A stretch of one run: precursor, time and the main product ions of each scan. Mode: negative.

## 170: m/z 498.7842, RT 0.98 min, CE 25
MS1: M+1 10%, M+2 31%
{"mzs": [146.9385,190.9286,202.0500,202.0788,202.1012,202.1137,202.8882,218.8688,352.8540], "intensities": [4,4,9,100,11,3,3,2,2]}

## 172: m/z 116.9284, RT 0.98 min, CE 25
{"mzs": [73.0291,93.0955,99.9255,100.9256,102.9278,116.9282], "intensities": [16,1,51,9,1,100]}

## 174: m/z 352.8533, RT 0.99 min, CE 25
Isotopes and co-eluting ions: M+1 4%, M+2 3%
{"mzs": [102.9485,146.9384,174.8786,190.9283,202.0442,202.0500,202.0788,202.1012,202.1073,218.8686], "intensities": [6,12,5,3,4,7,100,10,4,4]}

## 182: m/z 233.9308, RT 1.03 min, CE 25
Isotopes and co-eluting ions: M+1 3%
{"mzs": [99.9453,143.9352,160.9180,201.0704,202.0380,202.0788,202.1010,202.1138,202.8873], "intensities": [6,4,3,3,4,100,10,2,3]}

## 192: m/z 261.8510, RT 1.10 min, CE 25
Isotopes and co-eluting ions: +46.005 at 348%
{"mzs": [99.9255,173.8710,191.8817,202.0440,202.0505,202.0788,202.1012,202.1075,202.1199,202.8873], "intensities": [5,5,5,5,6,100,10,4,2,2]}

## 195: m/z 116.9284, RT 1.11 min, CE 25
{"mzs": [73.0291,99.9255,116.9282], "intensities": [13,51,100]}

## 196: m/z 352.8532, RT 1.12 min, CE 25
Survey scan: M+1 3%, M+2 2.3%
{"mzs": [102.9484,146.9384,174.8786,190.9284,202.0443,202.0499,202.0788,202.1013,202.1073,218.8685], "intensities": [7,10,7,4,5,7,100,11,5,6]}

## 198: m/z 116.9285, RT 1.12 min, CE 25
{"mzs": [73.0290,99.9255,100.9256,116.9282], "intensities": [15,54,10,100]}

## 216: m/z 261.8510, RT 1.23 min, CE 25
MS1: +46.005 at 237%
{"mzs": [99.9255,173.8712,191.8816,202.0384,202.0433,202.0503,202.0788,202.1012,202.1074,202.8873], "intensities": [6,7,5,4,4,7,100,11,4,3]}

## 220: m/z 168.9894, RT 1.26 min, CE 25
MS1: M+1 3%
{"mzs": [57.0126,67.9891,69.9702,133.1176,168.9893], "intensities": [3,3,3,3,100]}

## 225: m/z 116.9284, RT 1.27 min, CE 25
{"mzs": [73.0291,99.0084,99.9255,116.9282], "intensities": [10,1,45,100]}

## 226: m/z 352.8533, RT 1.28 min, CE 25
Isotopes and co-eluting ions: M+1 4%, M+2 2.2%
{"mzs": [102.9484,146.9384,174.8786,190.9285,202.0443,202.0500,202.0788,202.1011,202.1074,218.8687], "intensities": [9,14,8,4,5,7,100,10,4,7]}

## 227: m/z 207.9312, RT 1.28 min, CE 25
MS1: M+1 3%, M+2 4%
{"mzs": [87.9251,101.9406,117.9356,145.9307,150.9390,179.9365,202.0788,202.1010,202.1075,202.1196], "intensities": [3,11,4,7,3,3,100,9,5,2]}

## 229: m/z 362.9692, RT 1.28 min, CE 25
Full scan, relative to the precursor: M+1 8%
{"mzs": [118.9923,168.9893,202.0788,202.1009,202.1078,202.8878,318.9801], "intensities": [4,16,100,9,4,3,12]}

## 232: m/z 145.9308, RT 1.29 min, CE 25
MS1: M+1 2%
{"mzs": [81.0826,83.0500,99.9253,101.0603], "intensities": [43,100,59,63]}

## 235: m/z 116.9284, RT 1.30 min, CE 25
{"mzs": [71.9646,73.0291,99.0085,99.9255,100.9256,116.9282], "intensities": [1,15,2,59,13,100]}

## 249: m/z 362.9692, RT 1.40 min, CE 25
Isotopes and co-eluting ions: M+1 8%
{"mzs": [118.9923,168.9893,202.0439,202.0788,202.1012,202.1077,202.8882,318.9801], "intensities": [4,12,6,100,10,5,3,9]}

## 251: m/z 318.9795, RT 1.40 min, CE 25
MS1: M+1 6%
{"mzs": [118.9923,168.9893,202.0788,202.1011,202.1074,202.1140,318.9798], "intensities": [18,43,100,11,4,3,36]}

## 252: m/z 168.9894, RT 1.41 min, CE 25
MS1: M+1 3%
{"mzs": [60.5441,73.1613,77.7291,95.5667,168.9893], "intensities": [4,4,4,4,100]}

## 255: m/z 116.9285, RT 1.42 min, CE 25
{"mzs": [73.0291,99.9255,116.9282], "intensities": [10,50,100]}

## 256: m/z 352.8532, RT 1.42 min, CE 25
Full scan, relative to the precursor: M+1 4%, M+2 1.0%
{"mzs": [102.9485,146.9385,174.8786,190.9286,202.0500,202.0788,202.1011,202.1074,218.8688,262.8587], "intensities": [9,13,10,4,7,100,9,4,7,3]}

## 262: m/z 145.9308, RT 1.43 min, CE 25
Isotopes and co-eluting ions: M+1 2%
{"mzs": [101.0606,111.1446,120.0056], "intensities": [100,40,44]}

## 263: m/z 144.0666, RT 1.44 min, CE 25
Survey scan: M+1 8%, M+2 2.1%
{"mzs": [53.2238,54.8525,61.7891,65.6069,69.8543,83.1297,99.5994,108.9141,144.0665], "intensities": [23,22,26,19,21,25,23,21,100]}

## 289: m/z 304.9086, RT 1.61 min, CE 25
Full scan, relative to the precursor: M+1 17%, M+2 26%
{"mzs": [102.9485,130.9834,146.9384,146.9612,158.9785,174.9559,202.0435,202.0788,202.1011,202.1075], "intensities": [3,14,5,3,20,7,6,100,10,5]}

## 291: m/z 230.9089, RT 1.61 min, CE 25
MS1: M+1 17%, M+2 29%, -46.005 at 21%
{"mzs": [116.9282,156.9086,184.9032,202.0440,202.0788,202.1009,202.1076,202.8875], "intensities": [24,3,5,5,100,10,4,3]}

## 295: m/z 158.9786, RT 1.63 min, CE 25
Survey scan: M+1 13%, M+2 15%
{"mzs": [74.9934,102.9884,130.9834,158.9784], "intensities": [3,84,100,6]}

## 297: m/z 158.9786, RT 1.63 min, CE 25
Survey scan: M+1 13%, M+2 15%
{"mzs": [86.9934,102.9884,103.9892,130.9834,131.9843,158.9785], "intensities": [4,81,18,100,21,5]}

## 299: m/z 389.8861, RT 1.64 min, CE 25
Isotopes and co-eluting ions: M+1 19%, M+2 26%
{"mzs": [158.9785,160.9760,202.0439,202.0788,202.1012,202.1074,202.8880,273.9606,274.9573,275.9069], "intensities": [10,5,6,100,9,5,3,3,9,4]}

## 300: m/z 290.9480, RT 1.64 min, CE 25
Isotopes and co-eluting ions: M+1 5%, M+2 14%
{"mzs": [128.9678,146.9612,174.9560,200.9529,202.0442,202.0500,202.0788,202.1012,202.1073,202.8883], "intensities": [29,3,11,14,4,8,100,11,4,5]}

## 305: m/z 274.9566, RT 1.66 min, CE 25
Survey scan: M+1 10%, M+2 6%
{"mzs": [130.9835,131.9843,132.9810,158.9785,159.9796,160.9760,202.0434,202.0505,202.0788,202.1012], "intensities": [33,14,23,43,16,30,6,7,100,9]}

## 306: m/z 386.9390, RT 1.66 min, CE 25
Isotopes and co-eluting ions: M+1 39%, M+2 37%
{"mzs": [130.9834,158.9786,159.9798,202.0431,202.0503,202.0788,202.1011,202.1079,272.9590,273.9607], "intensities": [5,35,3,3,7,100,11,5,27,8]}

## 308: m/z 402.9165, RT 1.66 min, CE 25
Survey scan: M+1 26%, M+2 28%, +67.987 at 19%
{"mzs": [158.9784,174.9560,202.0318,202.0433,202.0788,202.1011,202.1074,202.8879,272.9586,288.9368], "intensities": [7,15,3,5,100,10,4,2,2,15]}

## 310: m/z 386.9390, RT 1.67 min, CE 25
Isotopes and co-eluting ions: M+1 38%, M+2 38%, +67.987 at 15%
{"mzs": [158.9784,160.9762,202.0444,202.0498,202.0788,202.1011,202.1073,272.9595,273.9609,274.9573], "intensities": [16,4,5,6,100,10,4,6,6,9]}

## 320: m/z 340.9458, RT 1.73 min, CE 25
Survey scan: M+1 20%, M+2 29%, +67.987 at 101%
{"mzs": [130.9834,158.9784,202.0381,202.0788,202.1012,202.1136,272.9594,273.9607], "intensities": [6,25,4,100,11,3,10,3]}

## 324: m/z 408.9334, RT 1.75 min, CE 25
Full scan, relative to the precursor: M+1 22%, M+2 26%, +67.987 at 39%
{"mzs": [130.9837,158.9785,202.0788,202.1012,202.1074,272.9594,273.9611], "intensities": [3,14,100,10,5,10,3]}

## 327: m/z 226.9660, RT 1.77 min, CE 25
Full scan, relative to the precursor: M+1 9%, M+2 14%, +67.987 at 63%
{"mzs": [102.9884,130.9835,158.9785,202.0788,202.1009,202.1075,202.1200,202.8883], "intensities": [14,73,57,100,11,5,3,3]}

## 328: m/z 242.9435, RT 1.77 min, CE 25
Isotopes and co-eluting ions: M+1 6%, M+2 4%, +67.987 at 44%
{"mzs": [130.9834,146.9611,158.9784,174.9559,202.0436,202.0788,202.1011,202.1075,202.1190,202.8891], "intensities": [4,12,3,12,6,100,11,4,2,2]}

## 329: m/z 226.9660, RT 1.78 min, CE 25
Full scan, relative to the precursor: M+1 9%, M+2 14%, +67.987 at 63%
{"mzs": [131.9843,132.9810,150.9347,159.9795,160.9759,201.0711,202.0788,202.1012,202.1079], "intensities": [4,10,2,3,8,3,100,11,5]}

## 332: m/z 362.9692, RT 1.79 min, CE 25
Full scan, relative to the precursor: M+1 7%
{"mzs": [118.9924,130.9834,158.9785,159.9798,168.9894,202.0788,202.1011,202.1075,226.9661,318.9798], "intensities": [5,7,48,6,15,100,11,5,16,14]}

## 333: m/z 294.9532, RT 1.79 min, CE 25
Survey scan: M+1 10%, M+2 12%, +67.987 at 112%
{"mzs": [130.9834,158.9785,159.9796,202.0500,202.0788,202.1011,202.1074,202.1135,202.8875,226.9660], "intensities": [24,55,3,7,100,12,5,4,5,5]}

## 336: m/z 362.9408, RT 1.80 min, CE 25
{"mzs": [118.9924,130.9835,158.9785,159.9795,168.9893,202.0382,202.0788,202.1011,226.9661,318.9794], "intensities": [4,6,47,6,14,3,100,11,12,12]}

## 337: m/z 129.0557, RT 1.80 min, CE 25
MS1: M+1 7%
{"mzs": [53.3678,71.5401,81.1850,85.0293,88.3060,112.7400,120.0845,129.0554], "intensities": [19,20,22,26,21,18,21,100]}

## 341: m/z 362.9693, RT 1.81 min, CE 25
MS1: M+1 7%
{"mzs": [130.9834,158.9785,160.9761,168.9894,202.0439,202.0500,202.0788,202.1012,202.1073,318.9800], "intensities": [4,19,4,10,5,6,100,11,5,9]}

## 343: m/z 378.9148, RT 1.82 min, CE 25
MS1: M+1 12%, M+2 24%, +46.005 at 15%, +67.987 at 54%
{"mzs": [158.9785,174.9559,202.0436,202.0788,202.1012,202.1073,202.8873,226.9661], "intensities": [15,6,6,100,10,5,4,7]}

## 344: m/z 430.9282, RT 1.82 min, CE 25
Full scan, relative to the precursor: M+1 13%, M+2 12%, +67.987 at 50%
{"mzs": [158.9785,202.0444,202.0500,202.0788,202.1012,202.1074,226.9659], "intensities": [15,5,7,100,10,5,10]}

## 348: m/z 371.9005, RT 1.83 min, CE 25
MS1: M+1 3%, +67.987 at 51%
{"mzs": [145.9306,202.0788,202.1012,202.1078,202.8869], "intensities": [2,100,10,5,4]}

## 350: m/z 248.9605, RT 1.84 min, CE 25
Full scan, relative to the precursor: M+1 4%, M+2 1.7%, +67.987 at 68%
{"mzs": [112.9853,202.0788,202.1011,202.1077,202.8889], "intensities": [47,100,10,6,4]}

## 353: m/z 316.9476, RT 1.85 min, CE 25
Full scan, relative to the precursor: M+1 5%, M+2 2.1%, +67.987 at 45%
{"mzs": [112.9853,180.9730,201.0713,202.0441,202.0788,202.1011,202.1078,202.1196], "intensities": [70,5,2,5,100,10,5,2]}

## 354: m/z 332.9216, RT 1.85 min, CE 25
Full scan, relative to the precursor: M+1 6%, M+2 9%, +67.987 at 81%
{"mzs": [112.9853,202.0439,202.0788,202.1012,202.1076,202.1198], "intensities": [30,6,100,11,6,3]}

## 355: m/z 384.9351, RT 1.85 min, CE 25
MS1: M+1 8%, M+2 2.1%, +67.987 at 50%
{"mzs": [112.9853,150.9383,202.0321,202.0431,202.0788,202.1012,202.1078,202.8883], "intensities": [22,2,3,3,100,9,5,4]}

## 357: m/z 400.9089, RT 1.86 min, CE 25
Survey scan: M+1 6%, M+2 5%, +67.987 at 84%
{"mzs": [112.9853,202.0383,202.0425,202.0501,202.0788,202.1011,202.1078,202.1134,202.8876,248.9606], "intensities": [17,4,2,8,100,11,4,3,2,3]}

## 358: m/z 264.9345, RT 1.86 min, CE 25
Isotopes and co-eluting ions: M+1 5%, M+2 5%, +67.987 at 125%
{"mzs": [112.9853,150.9396,202.0422,202.0502,202.0788,202.1011,202.1080,202.1134,202.8866], "intensities": [10,2,2,9,100,10,4,4,2]}

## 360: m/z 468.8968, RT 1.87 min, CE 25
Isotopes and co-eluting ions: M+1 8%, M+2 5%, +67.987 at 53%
{"mzs": [112.9853,180.9728,202.0386,202.0432,202.0788,202.1012,202.1074,248.9607], "intensities": [19,3,3,4,100,10,5,5]}

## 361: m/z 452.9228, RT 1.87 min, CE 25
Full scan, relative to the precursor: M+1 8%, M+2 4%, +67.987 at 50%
{"mzs": [112.9853,180.9725,202.0788,202.1012,202.1074,202.8886,248.9607], "intensities": [14,2,100,10,5,3,6]}

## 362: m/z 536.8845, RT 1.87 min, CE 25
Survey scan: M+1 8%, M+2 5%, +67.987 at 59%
{"mzs": [112.9853,202.0502,202.0788,202.1012,202.1074,202.1136,248.9609,316.9478], "intensities": [9,7,100,10,4,2,5,3]}

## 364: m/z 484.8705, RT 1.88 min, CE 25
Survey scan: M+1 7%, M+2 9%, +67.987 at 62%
{"mzs": [112.9853,202.0502,202.0788,202.1010,202.1078,248.9608], "intensities": [8,7,100,10,4,3]}

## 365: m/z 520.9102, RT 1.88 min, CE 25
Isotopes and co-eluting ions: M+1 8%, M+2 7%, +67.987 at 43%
{"mzs": [112.9854,202.0432,202.0788,202.1012,202.1076,202.8871,248.9609,316.9478], "intensities": [5,5,100,10,5,3,3,2]}

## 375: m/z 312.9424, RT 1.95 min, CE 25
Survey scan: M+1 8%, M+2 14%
{"mzs": [88.9877,110.9697,200.9655,202.0788,202.1010,202.1078], "intensities": [3,10,3,100,9,5]}

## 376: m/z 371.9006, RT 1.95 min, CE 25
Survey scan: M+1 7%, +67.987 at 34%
{"mzs": [202.0190,202.0435,202.0788,202.1011,202.1077,202.1198,202.8886], "intensities": [2,8,100,11,5,2,2]}

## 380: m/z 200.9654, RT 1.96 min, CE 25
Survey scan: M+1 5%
{"mzs": [69.9463,88.9876,110.9697,114.9818,150.9366,150.9443,150.9530,153.9727,169.8844,188.0694], "intensities": [9,47,100,7,15,8,7,8,7,7]}

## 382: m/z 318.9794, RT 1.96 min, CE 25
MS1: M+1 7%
{"mzs": [118.9923,168.9893,202.0432,202.0788,202.1010,202.1075,202.8882,318.9798], "intensities": [17,49,3,100,10,6,3,32]}

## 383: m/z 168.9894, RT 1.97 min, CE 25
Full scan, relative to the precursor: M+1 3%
{"mzs": [86.9004,91.9213,150.9403,168.9893], "intensities": [3,3,5,100]}

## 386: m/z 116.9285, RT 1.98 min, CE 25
{"mzs": [65.8909,73.0291,99.0084,99.9255,116.9282], "intensities": [1,14,2,46,100]}

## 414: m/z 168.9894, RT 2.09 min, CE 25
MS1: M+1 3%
{"mzs": [70.9976,100.0401,100.9239,157.0035,168.9893], "intensities": [4,7,4,4,100]}

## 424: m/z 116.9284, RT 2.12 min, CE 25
{"mzs": [73.0291,99.9255,116.9282], "intensities": [14,48,100]}

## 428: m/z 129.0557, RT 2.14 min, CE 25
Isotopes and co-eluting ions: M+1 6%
{"mzs": [51.0969,65.6444,69.1966,92.7510,94.4040,103.9261,108.5899,109.3767,113.2518,129.0556], "intensities": [32,34,36,32,35,37,33,38,46,100]}

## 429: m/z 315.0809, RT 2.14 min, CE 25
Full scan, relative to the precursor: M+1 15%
{"mzs": [146.0457,150.9382,168.0277,202.0380,202.0421,202.0505,202.0788,202.1010,202.1077,202.1135], "intensities": [15,2,4,3,3,8,100,8,4,4]}

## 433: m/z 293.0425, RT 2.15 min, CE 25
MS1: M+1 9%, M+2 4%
{"mzs": [124.0071,128.0351,146.0457,202.0448,202.0498,202.0788,202.1012,202.1145,202.8870], "intensities": [5,3,8,5,8,100,10,2,5]}

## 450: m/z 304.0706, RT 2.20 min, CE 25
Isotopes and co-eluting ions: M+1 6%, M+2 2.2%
{"mzs": [124.0072,202.0434,202.0788,202.1010,202.1078,202.8850], "intensities": [12,6,100,9,5,3]}

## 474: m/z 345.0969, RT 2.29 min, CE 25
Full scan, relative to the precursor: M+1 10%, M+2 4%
{"mzs": [124.0071,202.0436,202.0788,202.1012,202.1073,202.8875], "intensities": [44,6,100,11,4,3]}

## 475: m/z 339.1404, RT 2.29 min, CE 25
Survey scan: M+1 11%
{"mzs": [118.0507,202.0435,202.0788,202.1012,202.1076], "intensities": [22,7,100,10,5]}

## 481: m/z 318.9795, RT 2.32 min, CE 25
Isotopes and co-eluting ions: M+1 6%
{"mzs": [118.9924,168.9893,202.0503,202.0788,202.1012,202.1074,202.8872,318.9796], "intensities": [21,46,7,100,9,5,3,29]}

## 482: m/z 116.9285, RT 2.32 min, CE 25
{"mzs": [73.0291,99.0085,99.9255,116.9282], "intensities": [15,1,54,100]}

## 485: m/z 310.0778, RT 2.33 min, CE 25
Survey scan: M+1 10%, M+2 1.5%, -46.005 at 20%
{"mzs": [88.9877,89.0241,201.0705,202.0444,202.0500,202.0788,202.1012,202.1074,202.1142,202.8874], "intensities": [29,4,2,4,7,100,10,4,2,3]}

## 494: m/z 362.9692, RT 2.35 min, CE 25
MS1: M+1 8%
{"mzs": [118.9925,168.9893,202.0387,202.0501,202.0788,202.1012,202.1074,202.1134,318.9800], "intensities": [5,15,3,7,100,10,4,4,13]}

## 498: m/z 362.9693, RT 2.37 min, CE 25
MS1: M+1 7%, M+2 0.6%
{"mzs": [118.9924,168.9893,202.0501,202.0788,202.1012,202.1074,202.1134,318.9799], "intensities": [3,10,7,100,10,4,3,9]}

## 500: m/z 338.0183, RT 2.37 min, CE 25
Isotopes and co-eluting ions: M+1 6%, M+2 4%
{"mzs": [116.9283,202.0380,202.0423,202.0788,202.1012,202.1074,202.1134,202.8882], "intensities": [8,4,2,100,10,4,4,3]}

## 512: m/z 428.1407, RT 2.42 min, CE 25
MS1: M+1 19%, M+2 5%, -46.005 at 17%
{"mzs": [142.0511,179.0559,202.0388,202.0502,202.0788,202.1010,202.1078,202.1134], "intensities": [2,2,3,7,100,9,4,3]}

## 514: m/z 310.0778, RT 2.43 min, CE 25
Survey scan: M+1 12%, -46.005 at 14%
{"mzs": [88.9876,202.0788,202.1010,202.1073,202.1137], "intensities": [15,100,9,4,3]}

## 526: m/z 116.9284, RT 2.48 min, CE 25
{"mzs": [73.0291,99.9255,116.9282], "intensities": [11,46,100]}

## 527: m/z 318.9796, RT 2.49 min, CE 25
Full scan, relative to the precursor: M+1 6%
{"mzs": [96.9694,118.9924,168.9893,202.0788,202.1010,202.1079,202.8888,318.9798], "intensities": [2,18,44,100,10,7,3,38]}

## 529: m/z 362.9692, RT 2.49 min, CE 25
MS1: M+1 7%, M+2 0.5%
{"mzs": [118.9923,168.9893,201.0711,202.0433,202.0788,202.1012,202.1074,318.9801], "intensities": [6,18,2,3,100,10,4,16]}

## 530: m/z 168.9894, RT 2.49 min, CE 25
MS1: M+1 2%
{"mzs": [60.0887,107.9034,160.8379,168.9893], "intensities": [3,3,3,100]}

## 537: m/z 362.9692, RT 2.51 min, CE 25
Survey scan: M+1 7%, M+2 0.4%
{"mzs": [118.9923,168.9893,202.0788,202.1012,202.1140,202.8883,318.9800], "intensities": [5,14,100,9,3,3,12]}

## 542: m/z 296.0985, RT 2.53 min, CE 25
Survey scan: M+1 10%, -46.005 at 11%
{"mzs": [75.0083,202.0431,202.0788,202.1012,202.1074], "intensities": [24,3,100,10,4]}

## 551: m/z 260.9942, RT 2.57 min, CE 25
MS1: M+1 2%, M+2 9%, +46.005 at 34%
{"mzs": [99.9256,101.9407,145.9305,172.0067,202.0788,202.1011,202.1075,202.1127,202.8860,234.0072], "intensities": [2,5,6,7,100,9,5,3,2,2]}

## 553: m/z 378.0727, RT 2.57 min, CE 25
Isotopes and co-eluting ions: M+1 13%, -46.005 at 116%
{"mzs": [202.0501,202.0788,202.1011,202.1140,202.8883,217.0045], "intensities": [9,100,10,2,2,3]}

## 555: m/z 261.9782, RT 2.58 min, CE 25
{"mzs": [143.9517,171.9465,172.0066,187.9417,202.0500,202.0788,202.1012,202.1139,202.8873,234.0071], "intensities": [3,4,13,2,8,100,10,2,3,7]}

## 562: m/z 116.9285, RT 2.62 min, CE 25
{"mzs": [73.0291,99.9255,116.9282], "intensities": [6,50,100]}

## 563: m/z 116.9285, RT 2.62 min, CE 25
{"mzs": [73.0290,99.9255,100.9256,116.9282], "intensities": [6,53,11,100]}

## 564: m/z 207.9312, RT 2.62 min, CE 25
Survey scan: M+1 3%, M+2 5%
{"mzs": [101.9406,145.9307,150.9387,201.0710,202.0788,202.1010,202.1076,202.8876], "intensities": [5,3,2,3,100,9,4,2]}

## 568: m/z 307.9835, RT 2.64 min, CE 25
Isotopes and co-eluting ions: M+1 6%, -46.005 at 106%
{"mzs": [171.9464,202.0320,202.0434,202.0788,202.1011,202.1079,261.9787], "intensities": [2,3,7,100,9,6,4]}

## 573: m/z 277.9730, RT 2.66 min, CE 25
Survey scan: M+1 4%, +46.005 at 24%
{"mzs": [171.9463,202.0499,202.0788,202.1012], "intensities": [4,10,100,11]}

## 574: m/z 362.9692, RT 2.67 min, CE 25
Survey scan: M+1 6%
{"mzs": [202.0788,202.1012,202.1073,202.1143,212.9726], "intensities": [100,10,5,2,2]}

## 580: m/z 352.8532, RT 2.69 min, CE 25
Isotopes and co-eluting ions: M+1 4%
{"mzs": [102.9483,146.9384,150.9396,202.0436,202.0788,202.1012,202.1074,202.8866], "intensities": [3,4,2,6,100,10,5,2]}

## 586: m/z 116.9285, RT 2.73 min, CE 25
{"mzs": [73.0290,99.9255,116.9282], "intensities": [5,50,100]}

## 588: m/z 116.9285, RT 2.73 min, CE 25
{"mzs": [73.0291,99.9255,100.9256,116.9282], "intensities": [6,52,11,100]}

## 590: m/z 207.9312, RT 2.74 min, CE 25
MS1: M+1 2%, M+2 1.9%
{"mzs": [101.9407,117.9356,145.9305,202.0379,202.0788,202.1012,202.1140], "intensities": [7,3,4,4,100,9,3]}

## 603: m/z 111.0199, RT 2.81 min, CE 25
{"mzs": [54.7016,59.8784,59.9734,76.4067,111.0197], "intensities": [7,8,8,8,100]}

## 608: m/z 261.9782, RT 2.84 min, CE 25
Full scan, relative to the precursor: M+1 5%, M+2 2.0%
{"mzs": [99.9614,100.9333,116.9641,143.9515,160.9541,202.0382,202.0504,202.0788,202.1011,217.9883], "intensities": [5,5,6,7,6,4,7,100,10,4]}

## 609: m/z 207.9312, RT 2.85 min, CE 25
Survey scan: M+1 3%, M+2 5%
{"mzs": [101.9406,145.9306,150.9422,202.0431,202.0505,202.0788,202.1012,202.1080], "intensities": [5,5,2,4,6,100,11,5]}

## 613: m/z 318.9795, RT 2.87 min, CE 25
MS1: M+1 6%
{"mzs": [118.9924,168.9893,202.0383,202.0424,202.0788,202.1078,202.1127,202.8855,318.9796], "intensities": [17,44,5,2,100,5,2,3,28]}

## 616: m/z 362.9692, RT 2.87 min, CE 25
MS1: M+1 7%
{"mzs": [118.9922,168.9893,202.0382,202.0504,202.0788,202.1011,202.1075,202.1135,202.8880,318.9801], "intensities": [5,16,4,6,100,10,4,3,3,13]}

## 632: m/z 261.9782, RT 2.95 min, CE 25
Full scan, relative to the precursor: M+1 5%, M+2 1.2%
{"mzs": [99.9614,100.9333,116.9642,143.9514,160.9542,202.0505,202.0788,202.1012,202.1134,217.9885], "intensities": [5,6,7,9,7,7,100,11,4,4]}

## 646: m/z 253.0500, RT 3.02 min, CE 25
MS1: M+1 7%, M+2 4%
{"mzs": [124.0071,202.0499,202.0788,202.1011,202.1140,202.8880,235.0399,253.0505], "intensities": [15,8,100,10,2,2,3,4]}

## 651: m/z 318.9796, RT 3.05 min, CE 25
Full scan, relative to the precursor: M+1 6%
{"mzs": [118.9924,168.9893,202.0788,202.1012,202.1075,202.8875,318.9797], "intensities": [15,37,100,11,6,2,31]}

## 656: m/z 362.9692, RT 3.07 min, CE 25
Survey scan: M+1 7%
{"mzs": [118.9924,168.9893,202.0434,202.0788,202.1011,202.1078,202.8888,318.9800], "intensities": [6,14,6,100,11,5,4,14]}

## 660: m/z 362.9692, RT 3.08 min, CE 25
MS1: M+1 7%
{"mzs": [168.9893,202.0435,202.0788,202.1012,202.1077,202.8894,318.9801], "intensities": [9,7,100,9,6,3,7]}

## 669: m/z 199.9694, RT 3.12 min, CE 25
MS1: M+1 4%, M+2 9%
{"mzs": [74.0066,80.9648,112.9369,120.0122,120.1043,136.0071,162.8388,164.8358,193.8236,199.9693], "intensities": [64,90,34,33,30,97,62,61,32,100]}

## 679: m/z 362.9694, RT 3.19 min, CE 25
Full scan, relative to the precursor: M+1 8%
{"mzs": [118.9922,168.9893,202.0439,202.0788,202.1009,202.1076,318.9801], "intensities": [5,16,6,100,9,4,13]}

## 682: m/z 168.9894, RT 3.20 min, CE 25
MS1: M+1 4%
{"mzs": [56.3152,72.7032,79.1920,101.3852,111.3447,116.2515,136.8228,139.4524,158.8085,168.9893], "intensities": [4,4,4,4,4,4,4,4,4,100]}

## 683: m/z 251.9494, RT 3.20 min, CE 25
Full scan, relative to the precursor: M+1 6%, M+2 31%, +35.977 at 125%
{"mzs": [99.9256,133.9225,202.0443,202.0504,202.0788,202.1011,202.1074,202.8875], "intensities": [2,12,5,7,100,11,5,2]}

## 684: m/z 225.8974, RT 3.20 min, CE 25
{"mzs": [91.9118,135.9018,136.9097,150.9374,202.0445,202.0499,202.0788,202.1010,202.1074,202.1188], "intensities": [10,14,2,2,6,7,100,11,5,2]}

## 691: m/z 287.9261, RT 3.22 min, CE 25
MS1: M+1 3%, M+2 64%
{"mzs": [125.8730,133.9229,202.0435,202.0788,202.1011,202.1078,202.8897,207.9594,251.9495], "intensities": [14,3,7,100,11,5,3,3,4]}

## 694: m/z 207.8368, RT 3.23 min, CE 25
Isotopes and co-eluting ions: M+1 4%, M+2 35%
{"mzs": [101.9407,125.8730,127.8700,150.9374,162.8389,163.8468,202.0788,202.1011,202.1075,202.8871], "intensities": [3,8,13,3,4,3,100,11,4,3]}

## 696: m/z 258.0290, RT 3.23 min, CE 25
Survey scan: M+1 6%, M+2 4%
{"mzs": [79.9569,80.9648,137.9864,202.0788,202.1011,202.1076,202.8869,240.0184,258.0292], "intensities": [6,4,32,100,9,4,3,2,19]}

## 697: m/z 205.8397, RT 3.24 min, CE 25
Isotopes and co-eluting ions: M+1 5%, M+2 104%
{"mzs": [125.8731,150.9351,160.8416,202.0435,202.0788,202.1011,202.1075,202.1201], "intensities": [15,2,3,8,100,10,5,3]}

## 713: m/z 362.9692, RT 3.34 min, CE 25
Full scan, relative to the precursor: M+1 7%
{"mzs": [118.9923,168.9893,202.0500,202.0788,202.1012,202.1078,202.1135,202.8891,318.9800], "intensities": [6,15,9,100,11,3,3,4,15]}

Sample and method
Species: Homo sapiens
MS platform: Thermo Fisher Scientific Orbitrap Fusion
Material: infant stool
Clinical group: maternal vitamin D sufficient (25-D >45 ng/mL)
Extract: methanol
Sample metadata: vitamin d status: High; chromatography: Reversed phase; Phenomenex Luna C18 (100 mm x 1 mm, 3-micron, 100 angstrom Pore); sample source: Infant Stool MS Ionization
Project: Maternal Vitamin D Status Influences Neuroactive Metabolites in Breast Milk and Shapes the Infant Gut Metabolome
Repository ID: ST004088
